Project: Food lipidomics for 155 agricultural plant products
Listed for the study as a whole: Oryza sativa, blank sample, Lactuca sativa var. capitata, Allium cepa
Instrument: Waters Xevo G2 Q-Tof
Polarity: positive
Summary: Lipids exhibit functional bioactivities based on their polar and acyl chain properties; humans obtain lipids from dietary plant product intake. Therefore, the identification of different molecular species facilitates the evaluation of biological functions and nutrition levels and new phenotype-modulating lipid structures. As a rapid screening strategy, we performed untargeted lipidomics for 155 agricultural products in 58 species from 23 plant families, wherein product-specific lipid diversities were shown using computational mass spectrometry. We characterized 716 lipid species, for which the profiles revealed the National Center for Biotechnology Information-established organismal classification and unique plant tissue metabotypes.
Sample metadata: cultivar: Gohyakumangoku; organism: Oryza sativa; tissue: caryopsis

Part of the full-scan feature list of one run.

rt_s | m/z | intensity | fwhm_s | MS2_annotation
436 | 862.740 | 4.7e3 | 7 |
436 | 788.673 | 2.4e3 | 9 |
436 | 921.749 | 2.5e3 | 12 |
436 | 957.822 | 2.0e3 | 8 |
437 | 722.662 | 4.1e3 | 7 |
441 | 812.651 | 2.6e4 | 6 |
441 | 853.681 | 2.9e3 | 7 |
444 | 944.819 | 2.5e3 | 7 |
445 | 918.812 | 7.6e3 | 10 |
445 | 892.792 | 5.8e3 | 13 |
446 | 929.791 | 3.9e3 | 8 |
447 | 888.763 | 4.0e4 | 7 | C55H102NO7+
447 | 918.805 | 9.7e3 | 10 |
447 | 894.723 | 2.2e3 | 8 |
447 | 228.196 | 2.1e3 | 80 |
449 | 920.735 | 2.8e3 | 9 |
450 | 955.805 | 3.8e3 | 8 |
450 | 764.676 | 3.2e3 | 5 |
450 | 956.803 | 2.6e3 | 7 |
451 | 914.778 | 4.3e4 | 8 | C57H104NO7+
451 | 841.713 | 1.8e3 | 6 |
453 | 840.705 | 3.7e3 | 5 |
454 | 279.159 | 2.2e3 | 46 |
455 | 790.689 | 5.4e3 | 5 |
455 | 865.780 | 1.9e3 | 5 |
455 | 724.680 | 3.6e3 | 6 |
457 | 920.819 | 2.4e3 | 5 |
459 | 816.705 | 9.3e3 | 6 |
460 | 891.782 | 1.6e4 | 12 |
460 | 931.802 | 2.7e3 | 11 |
460 | 946.852 | 2.2e3 | 8 |
460 | 864.763 | 7.0e3 | 7 |
461 | 892.741 | 3.3e4 | 5 | TG 54:8, C57H94O6 [M+NH4]+
461 | 946.836 | 3.3e3 | 4 |
461 | 897.688 | 2.8e3 | 5 |
462 | 906.773 | 2.0e3 | 5 |
463 | 916.794 | 3.7e4 | 10 | C57H106NO7+
463 | 957.815 | 2.8e3 | 10 |
464 | 890.778 | 2.7e4 | 12 | C55H104NO7+
464 | 946.780 | 2.8e3 | 10 |
465 | 921.757 | 4.2e3 | 11 |
465 | 932.811 | 1.9e3 | 12 |
468 | 842.721 | 2.8e4 | 7 | C53H96NO6+
468 | 847.678 | 3.1e3 | 8 |
470 | 766.689 | 3.3e3 | 7 |
470 | 883.751 | 2.1e3 | 5 |
474 | 792.706 | 2.5e4 | 7 |
475 | 868.738 | 1.7e4 | 11 | C55H98NO6+
478 | 894.755 | 3.7e5 | 7 |
478 | 892.795 | 2.0e4 | 7 |
478 | 935.778 | 1.8e4 | 10 |
478 | 900.714 | 8.2e3 | 7 |
478 | 915.687 | 6.9e3 | 8 |
478 | 922.788 | 4.4e3 | 8 |
478 | 908.770 | 4.3e3 | 7 |
478 | 948.863 | 3.3e3 | 11 |
480 | 818.724 | 1.3e4 | 11 |
480 | 923.777 | 4.3e3 | 10 |
481 | 918.813 | 3.4e4 | 7 | C57H108NO7+
481 | 856.741 | 1.1e4 | 7 | C54H98NO6+
481 | 960.843 | 3.0e3 | 15 |
481 | 924.768 | 2.0e3 | 13 |
483 | 882.760 | 3.8e3 | 7 |
485 | 844.739 | 2.8e5 | 7 | TG 50:4, C53H94O6 [M+NH4]+
485 | 885.766 | 1.5e4 | 7 | C55H101N2O6+
485 | 849.694 | 1.4e4 | 8 |
485 | 865.668 | 6.2e3 | 7 |
485 | 914.778 | 2.6e3 | 7 |
487 | 806.730 | 2.1e3 | 9 |
488 | 768.707 | 2.8e3 | 11 |
489 | 875.712 | 7.1e3 | 6 |
492 | 870.755 | 3.3e5 | 8 | TG 52:5, C55H96O6 [M+NH4]+
492 | 911.782 | 1.4e4 | 10 | C57H103N2O6+
492 | 910.788 | 5.5e3 | 12 |
495 | 896.770 | 2.7e6 | 8 | TG 54:6, C57H98O6 [M+NH4]+
495 | 937.797 | 7.4e4 | 10 | C59H105N2O6+
495 | 898.132 | 2.4e4 | 6 |
495 | 897.101 | 1.5e4 | 8 |
495 | 794.721 | 8.5e3 | 9 |
495 | 1012.852 | 6.1e3 | 8 |
495 | 987.640 | 5.6e3 | 8 |
495 | 917.700 | 5.0e3 | 13 |
495 | 1026.872 | 4.2e3 | 8 |
495 | 967.815 | 3.5e3 | 10 |
495 | 897.331 | 2.6e3 | 10 |
495 | 986.645 | 2.3e3 | 8 |
495 | 953.812 | 2.1e3 | 10 |
495 | 879.752 | 2.0e3 | 12 |
496 | 924.802 | 7.1e3 | 10 |
496 | 952.821 | 2.8e3 | 10 |
496 | 919.711 | 2.1e3 | 15 |
498 | 901.723 | 1.1e4 | 13 |
498 | 832.741 | 6.5e3 | 12 |
500 | 820.740 | 2.1e5 | 8 | TG 48:2, C51H94O6 [M+NH4]+
500 | 858.755 | 1.8e4 | 10 | TG 51:4, C54H96O6 [M+NH4]+
500 | 861.769 | 1.2e4 | 10 |
502 | 884.772 | 1.3e4 | 8 |
502 | 917.806 | 2.2e3 | 17 |
504 | 846.755 | 4.4e5 | 8 | TG 50:3, C53H96O6 [M+NH4]+
504 | 887.782 | 2.1e4 | 8 | C55H103N2O6+
